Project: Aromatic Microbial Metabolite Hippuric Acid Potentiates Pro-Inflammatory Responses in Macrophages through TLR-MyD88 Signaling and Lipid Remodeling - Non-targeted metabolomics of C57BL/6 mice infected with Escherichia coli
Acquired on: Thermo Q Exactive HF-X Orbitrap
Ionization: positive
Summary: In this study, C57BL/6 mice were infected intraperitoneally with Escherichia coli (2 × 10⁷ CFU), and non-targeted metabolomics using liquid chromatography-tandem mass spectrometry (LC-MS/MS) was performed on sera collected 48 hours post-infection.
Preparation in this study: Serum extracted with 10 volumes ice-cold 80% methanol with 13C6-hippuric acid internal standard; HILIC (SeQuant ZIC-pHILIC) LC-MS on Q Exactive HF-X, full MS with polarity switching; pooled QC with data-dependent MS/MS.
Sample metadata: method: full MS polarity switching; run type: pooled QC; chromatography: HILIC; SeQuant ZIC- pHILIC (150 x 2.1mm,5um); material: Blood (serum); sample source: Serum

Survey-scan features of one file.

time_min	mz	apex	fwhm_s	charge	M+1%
7.18	244.1120	3.1e5	11	-	-
7.19	162.0765	9.6e5	8	-	-
7.19	239.1066	3.5e5	27	-	-
7.19	322.1767	3.4e5	11	-	-
7.19	274.0766	3.0e5	8	-	-
7.21	202.1807	2.1e6	9	-	-
7.21	212.1016	1.9e6	81	-	-
7.21	213.0953	1.2e6	18	-	-
7.21	334.1865	5.1e5	11	-	-
7.21	153.0761	3.7e5	9	-	-
7.21	183.1021	3.2e5	54	-	-
7.21	236.1498	3.2e5	10	-	-
7.21	219.1233	2.8e5	4	-	-
7.23	84.0811	2.8e6	11	1	7
7.23	85.1325	1.5e6	8	-	-
7.23	198.1242	9.7e5	13	-	-
7.23	329.1746	5.8e5	12	-	-
7.23	168.0693	5.4e5	39	-	-
7.23	159.0656	5.3e5	9	-	-
7.25	114.0666	6.1e6	4	-	-
7.25	166.0867	4.5e6	6	-	-
7.25	53.0231	2.3e6	83	-	-
7.25	160.0972	2.3e6	21	1	9
7.25	53.0235	1.9e6	82	-	-
7.25	104.1073	1.2e6	4	-	-
7.25	203.1840	1.1e6	7	-	-
7.25	218.1392	1.1e6	10	-	-
7.25	313.1763	7.9e5	8	-	-
7.25	198.0881	6.3e5	7	-	-
7.25	162.0506	6.3e5	11	-	-
7.25	176.1140	5.9e5	9	-	-
7.25	669.1810	5.1e5	12	-	-
7.25	356.2185	5.0e5	8	-	-
7.25	196.0643	4.8e5	9	-	-
7.25	188.1035	3.7e5	15	-	-
7.25	289.1400	3.3e5	8	-	-
7.25	123.0556	3.1e5	7	-	-
7.25	55.0546	3.1e5	11	-	-
7.25	158.1180	2.6e5	7	-	-
7.27	77.0915	2.7e6	12	-	-
7.27	235.1657	1.4e6	11	1	18
7.27	119.0836	1.1e6	13	-	-
7.27	140.0686	9.8e5	15	-	-
7.27	159.1132	8.7e5	12	-	-
7.27	318.9392	3.0e5	18	-	-
7.27	180.0871	2.8e5	21	-	-
7.29	123.0970	8.3e5	12	-	-
7.29	345.0933	6.9e5	8	-	-
7.29	276.1269	4.5e5	8	-	-
7.29	256.1542	3.3e5	7	-	-
7.29	241.1796	2.8e5	9	-	-
7.31	250.1402	4.5e6	7	1	10
7.31	212.0909	1.7e6	11	-	-
7.31	134.0581	1.3e6	8	-	-
7.31	147.0478	1.1e6	10	-	-
7.31	236.1245	4.4e5	8	-	-
7.31	183.0440	4.2e5	9	-	-
7.31	118.4607	3.1e5	12	-	-
7.33	116.0544	2.9e6	4	-	-
7.33	164.0744	1.7e6	8	-	-
7.33	134.1179	1.1e6	28	-	-
7.33	155.0431	6.9e5	8	-	-
7.33	72.0446	5.6e5	8	-	-
7.33	87.0556	5.3e5	8	-	-
7.33	265.1147	4.6e5	4	-	-
7.33	96.0811	3.5e5	16	-	-
7.33	224.0593	3.0e5	11	-	-
7.34	248.1246	2.2e6	7	1	10
7.34	418.1576	7.6e5	9	-	-
7.34	113.0349	6.8e5	10	-	-
7.34	115.0532	5.1e5	10	-	-
7.34	111.0554	4.9e5	10	-	-
7.34	212.0854	4.5e5	26	-	-
7.34	254.1386	3.7e5	7	-	-
7.36	202.1806	3.3e6	6	-	-
7.36	496.3406	3.1e6	7	-	-
7.36	240.1096	2.2e6	12	-	-
7.36	114.0666	2.1e6	4	-	-
7.36	85.1324	1.6e6	9	-	-
7.36	166.0866	1.5e6	4	-	-
7.36	86.0967	8.1e5	4	-	-
7.36	719.0593	5.7e5	16	-	-
7.36	262.1291	5.0e5	24	-	-
7.36	302.1603	3.8e5	10	-	-
7.38	138.0554	1.0e6	7	-	-
7.38	276.1448	3.6e5	9	-	-
7.40	114.0918	4.7e6	18	-	-
7.40	116.0770	1.4e6	6	-	-
7.40	116.0639	1.2e6	8	-	-
7.40	122.0875	1.2e6	6	-	-
7.40	336.0537	3.8e5	15	-	-
7.40	212.1128	3.6e5	13	-	-
7.40	721.0560	3.1e5	13	-	-
7.42	117.0679	2.6e6	16	-	-
7.42	709.0741	1.4e6	12	-	-
7.42	203.1396	9.0e5	12	-	-
7.42	194.0485	7.4e5	13	-	-
7.42	124.0890	6.7e5	7	-	-
7.42	179.0410	6.4e5	10	-	-
7.42	282.1469	5.1e5	7	-	-
7.42	287.0444	2.9e5	12	-	-
7.44	713.0682	3.0e6	17	-	-
7.44	75.0758	2.6e6	16	-	-
7.44	715.0652	2.5e6	12	-	-
7.44	717.0623	1.5e6	15	-	-
7.44	340.0478	6.1e5	10	-	-
7.44	177.0440	5.6e5	10	-	-
7.44	285.0475	4.8e5	9	-	-
7.44	155.0108	4.5e5	7	-	-
7.44	202.0827	4.2e5	7	-	-
7.44	232.1377	3.2e5	13	-	-
7.46	711.0711	3.0e6	11	-	-
7.46	114.0667	2.6e6	4	-	-
7.46	166.0867	1.9e6	4	-	-
7.46	120.0808	1.1e6	4	-	-
7.46	121.0877	9.3e5	12	-	-
7.46	116.4353	6.2e5	12	-	-
7.46	115.7083	5.5e5	12	-	-
7.46	338.0507	5.5e5	16	-	-
7.46	707.0770	4.7e5	7	-	-
7.46	283.1756	4.4e5	16	-	-
7.47	121.0814	4.7e6	13	-	-
7.47	116.0739	2.3e6	20	-	-
7.47	313.9838	9.0e5	13	-	-
7.47	124.0891	5.4e5	8	-	-
7.47	116.0857	4.8e5	11	-	-
7.47	210.0615	3.4e5	11	-	-
7.47	312.9874	2.8e5	11	-	-
7.49	153.0411	2.4e6	7	-	-
7.49	116.0608	2.4e6	8	-	-
7.49	285.0835	1.6e6	8	1	9
7.49	116.0784	9.3e5	16	-	-
7.49	157.0976	7.7e5	17	-	-
7.49	122.0738	4.7e5	12	-	-
7.49	326.0877	3.5e5	7	-	-
7.49	122.0957	3.3e5	17	-	-
7.49	251.0473	3.1e5	36	-	-
7.51	146.0816	6.7e6	4	-	-
7.51	231.1345	1.9e6	12	-	-
7.51	116.0807	1.6e6	10	-	-
7.51	116.0774	1.4e6	7	-	-
7.51	116.0642	1.1e6	15	-	-
7.51	116.0755	1.1e6	16	-	-
7.51	273.1087	9.3e5	10	-	-
7.51	237.1484	6.1e5	12	-	-
7.51	400.1470	5.1e5	6	-	-
7.51	213.1014	4.6e5	11	-	-
7.51	116.0857	4.1e5	4	-	-
7.51	116.0901	3.3e5	9	-	-
7.51	122.0965	2.8e5	9	-	-
7.53	327.1591	4.4e6	10	1	12
7.53	151.0969	4.3e6	48	-	-
7.53	116.0813	1.2e6	12	-	-
7.53	333.1732	7.8e5	6	-	-
7.53	348.1773	5.9e5	8	-	-
7.53	250.0516	4.8e5	11	-	-
7.53	540.2731	4.4e5	10	-	-
7.53	98.0604	4.2e5	13	-	-
7.53	116.0568	3.8e5	13	-	-
7.53	309.1485	3.8e5	6	-	-
7.53	354.2029	3.5e5	11	-	-
7.53	132.0659	3.2e5	15	-	-
7.53	220.1827	2.9e5	34	-	-
7.55	116.0601	1.4e6	7	-	-
7.55	343.1617	4.3e5	9	-	-
7.57	190.1443	9.3e5	9	-	-
7.57	111.0557	3.4e5	79	-	-
7.59	130.1594	6.8e6	20	1	8
7.59	143.0819	6.6e6	5	-	-
7.59	222.1129	5.3e5	65	-	-
7.59	327.0087	4.8e5	73	-	-
7.59	288.1447	4.0e5	13	-	-
7.59	423.1835	3.6e5	12	-	-
7.59	125.1078	3.2e5	22	-	-
7.59	540.7746	3.1e5	7	-	-
7.59	111.0669	3.0e5	12	-	-
7.59	232.1185	2.9e5	19	-	-
7.61	279.1015	2.4e6	9	-	-
7.61	128.0710	4.0e5	21	-	-
7.61	109.0764	3.7e5	10	-	-
7.61	133.0863	3.7e5	83	-	-
7.61	209.1905	2.8e5	12	-	-
7.61	97.0764	2.6e5	9	-	-
7.62	114.0917	4.9e6	22	1	7
7.62	72.0810	2.0e6	16	-	-
7.62	100.0760	1.0e6	18	-	-
7.62	126.1029	7.1e5	10	-	-
7.62	202.0716	4.5e5	8	-	-
7.62	96.0685	3.2e5	8	-	-
7.64	147.0768	5.1e5	8	-	-
7.64	212.1058	4.7e5	12	-	-
7.64	125.0713	3.6e5	15	-	-
7.64	249.1855	3.2e5	13	-	-
7.64	245.1072	3.1e5	13	-	-
7.64	103.0869	2.8e5	7	-	-
7.64	246.1342	2.8e5	13	-	-
7.64	153.0664	2.6e5	7	-	-
7.64	111.0444	2.6e5	17	-	-
7.64	212.9997	2.6e5	6	-	-
7.66	189.0874	5.4e5	13	-	-
7.66	156.9911	4.1e5	11	-	-
7.66	226.1079	3.5e5	16	-	-
7.66	257.1613	3.2e5	4	-	-
7.66	228.1237	3.2e5	24	-	-
7.68	217.1076	2.6e6	215	-	-
7.68	162.1292	2.2e6	7	-	-
7.68	84.0810	2.1e6	9	-	-
7.68	192.0660	1.4e6	8	-	-
7.68	191.0180	9.1e5	8	-	-
7.68	146.0604	6.7e5	6	-	-
7.68	126.0917	6.6e5	10	-	-
7.68	203.0531	4.8e5	13	-	-
7.68	280.2640	3.8e5	12	-	-
7.68	183.1020	3.7e5	12	-	-
7.70	337.0644	1.1e6	7	-	-
7.70	171.1585	8.8e5	15	-	-
7.70	109.1015	8.7e5	99	-	-
7.70	162.1260	8.6e5	6	-	-
7.70	191.0581	8.2e5	6	-	-
7.70	378.1400	6.9e5	9	-	-
7.70	198.0977	6.8e5	4	-	-
7.70	180.0871	6.5e5	7	-	-
7.70	210.0626	4.6e5	6	-	-
7.70	171.8223	4.2e5	13	-	-
7.70	60.0809	3.3e5	7	-	-
7.70	260.1247	3.3e5	7	-	-
7.70	610.1853	2.6e5	9	-	-
7.72	171.1647	3.7e6	9	-	-
7.72	162.0960	1.9e6	16	-	-
7.72	162.1049	1.1e6	17	-	-
7.72	205.1188	9.0e5	20	-	-
7.72	171.1556	8.1e5	11	-	-
7.72	334.1865	7.6e5	13	-	-
7.72	171.1613	6.6e5	19	-	-
7.72	161.5145	6.4e5	11	-	-
7.72	64.1029	6.3e5	13	-	-
7.72	107.0859	3.5e5	11	-	-
7.74	247.1293	4.6e6	9	1	12
7.74	58.0653	1.8e6	12	-	-
7.74	162.7146	6.4e5	13	-	-
7.74	230.1030	5.0e5	20	-	-
7.74	170.5200	3.8e5	13	-	-
7.76	111.1481	1.3e6	12	-	-
7.76	85.0287	8.1e5	12	-	-
7.76	107.0706	4.9e5	11	-	-
7.76	115.0757	3.2e5	25	-	-
7.76	75.0556	2.8e5	16	-	-
7.77	224.1287	5.0e6	79	1	14
7.77	103.0393	3.4e6	11	-	-
7.77	102.0917	2.8e6	12	-	-
7.77	172.1665	2.3e6	11	-	-
7.77	160.1360	2.2e6	3	-	-
7.77	160.1296	8.2e5	6	-	-
7.77	150.0271	7.1e5	107	-	-
7.77	59.0731	6.6e5	9	-	-
7.77	391.2850	5.6e5	57	-	-
7.77	156.0330	4.2e5	10	-	-
7.77	60.0811	3.3e5	13	-	-
7.79	171.1656	5.6e6	10	-	-
7.79	170.1632	5.0e6	12	-	-
7.79	58.0646	9.1e5	15	-	-
7.79	419.1609	6.3e5	12	-	-
7.79	160.1500	3.9e5	11	-	-
7.79	68.1295	3.5e5	10	-	-
7.81	171.1649	4.5e6	9	-	-
7.81	162.0969	2.3e6	11	-	-
7.81	162.1203	1.5e6	12	-	-
7.81	171.1520	1.2e6	13	-	-
7.81	219.1344	1.1e6	11	-	-
7.81	247.0583	1.0e6	11	-	-
7.81	127.1121	3.8e5	22	-	-
7.81	59.0725	3.6e5	11	-	-
7.83	162.1008	1.1e6	6	-	-
7.83	276.1964	7.7e5	56	-	-
7.83	161.1308	6.1e5	13	-	-
7.83	171.1841	6.0e5	12	-	-
7.83	171.1563	5.7e5	8	-	-
7.83	462.1471	5.1e5	19	-	-
7.83	162.0902	3.8e5	12	-	-
7.83	152.1002	3.8e5	10	-	-
7.83	117.0679	3.7e5	6	-	-
7.83	383.2180	3.6e5	10	-	-
7.85	145.1000	4.8e6	6	-	-
7.85	363.1557	1.5e6	9	-	-
7.85	204.0637	1.3e6	9	-	-
7.85	90.0916	1.2e6	26	-	-
7.85	101.0601	1.0e6	12	-	-
7.85	419.1390	7.3e5	10	-	-
7.85	275.1355	4.1e5	11	-	-
7.85	212.0855	4.0e5	11	-	-
7.85	95.0858	3.0e5	54	-	-
7.85	285.1450	2.9e5	10	-	-
7.85	118.0752	2.8e5	7	-	-
7.85	420.2136	2.8e5	14	-	-
7.87	91.0545	6.2e6	14	1	8
7.87	148.0972	2.0e6	21	-	-
7.87	144.0660	1.8e6	12	-	-
7.87	121.0652	1.5e6	11	-	-
7.87	156.0750	7.4e5	9	-	-
7.87	373.1830	7.1e5	8	-	-
7.87	137.0601	6.6e5	10	-	-
7.87	84.0447	5.2e5	16	-	-
7.87	280.1629	5.1e5	79	-	-
7.87	87.0444	4.9e5	16	-	-
7.87	109.0652	4.6e5	11	-	-
7.87	357.2137	3.4e5	18	-	-
7.87	283.1758	3.3e5	16	-	-
7.87	220.1913	3.2e5	11	-	-
7.89	147.0445	6.6e6	11	1	9
7.89	174.0853	5.6e6	10	-	-
7.89	88.0760	4.6e6	26	-	-
7.89	153.1588	4.6e6	6	-	-
7.89	137.0795	2.8e6	11	-	-
7.89	276.1447	2.8e6	11	1	14
7.89	95.0494	2.7e6	11	-	-
7.89	130.0679	2.2e6	9	-	-
7.89	118.0655	1.4e6	14	-	-
7.89	127.0764	1.3e6	8	-	-
7.89	98.0780	7.3e5	9	-	-
7.89	183.0788	6.9e5	14	-	-
7.89	220.0822	6.2e5	15	-	-
7.89	101.0696	5.3e5	8	-	-
7.89	129.0661	4.5e5	5	-	-
7.89	400.2449	3.3e5	14	-	-
7.89	141.0914	2.9e5	41	-	-
7.89	183.1020	2.8e5	21	-	-
7.91	191.1055	2.7e6	8	-	-
7.91	393.1696	1.4e6	14	-	-
7.91	134.0815	1.2e6	14	-	-
7.91	182.0856	1.2e6	11	-	-
7.91	103.0546	4.6e5	14	-	-
7.91	223.1081	4.3e5	11	-	-
7.91	344.0915	4.0e5	7	-	-
7.91	144.0967	3.9e5	8	-	-
7.91	111.0669	3.7e5	17	-	-
7.91	182.1012	3.6e5	11	-	-
7.91	210.0800	3.4e5	19	-	-
7.91	280.2640	2.7e5	24	-	-
7.91	205.0865	2.7e5	43	-	-
7.92	59.0607	3.2e6	65	-	-
7.92	260.0591	5.8e5	12	-	-
7.92	212.0721	4.5e5	6	-	-
7.92	260.0746	4.1e5	10	-	-
7.92	225.0874	3.4e5	10	-	-
7.92	107.0494	3.2e5	21	-	-
7.92	147.0557	3.0e5	10	-	-
7.94	153.1588	6.5e6	6	-	-
7.94	144.1023	5.4e6	9	1	7
7.94	212.0899	1.6e6	19	-	-
7.94	149.0270	1.3e6	9	-	-
7.94	188.0357	6.4e5	9	-	-
7.94	155.1071	5.7e5	142	-	-
7.94	274.1111	4.6e5	9	-	-
7.94	340.1257	3.0e5	7	-	-
7.94	188.1287	2.6e5	10	-	-
7.96	256.0821	1.9e6	10	-	-
7.96	124.0397	1.2e6	12	-	-
7.96	255.1344	9.9e5	12	-	-
7.96	339.0777	3.6e5	10	-	-
7.98	262.1290	6.2e6	10	1	11
7.98	181.0337	3.8e6	10	1	6
7.98	194.1181	1.9e6	160	-	-
7.98	172.0675	6.9e5	9	-	-
7.98	161.0965	3.0e5	29	-	-
7.98	212.0861	2.6e5	8	-	-
8.00	114.0917	5.9e6	55	-	-
8.00	159.0518	1.7e6	10	-	-
8.00	146.9808	7.5e5	42	-	-
8.00	219.0481	6.5e5	11	-	-
8.02	282.1201	2.7e6	14	1	11
8.02	100.0760	1.2e6	11	-	-
8.02	230.1222	5.8e5	54	-	-
8.02	276.1196	4.0e5	10	-	-
8.02	361.1722	3.0e5	11	-	-
8.02	142.1173	2.9e5	28	-	-
8.02	173.1370	2.6e5	24	-	-
8.04	129.0662	2.7e6	10	-	-
8.04	130.0867	7.5e5	47	-	-
8.04	130.0681	5.7e5	7	-	-
8.04	163.0758	3.6e5	56	-	-
8.04	392.1216	3.1e5	12	-	-
8.06	58.0655	2.9e6	10	-	-
8.06	127.0506	1.8e6	9	-	-
8.06	81.0450	5.1e5	9	-	-
8.06	111.0444	3.3e5	16	-	-
8.06	387.0198	3.2e5	11	-	-
8.06	139.0506	2.6e5	23	-	-
8.07	205.0688	4.3e6	10	1	6
8.07	105.0743	4.2e6	17	1	9
8.07	180.0871	3.4e6	8	-	-
8.07	198.0977	2.9e6	5	-	-
8.07	334.1402	2.5e6	9	1	16
8.07	176.1053	3.7e5	10	-	-
8.07	246.1454	3.1e5	9	-	-
8.07	309.0425	3.0e5	8	-	-
8.09	229.1189	6.1e6	43	-	-
8.09	418.1575	3.6e6	29	-	-
8.09	144.9826	1.6e6	43	-	-
8.09	183.0869	9.1e5	8	-	-
8.09	190.1190	6.0e5	10	-	-
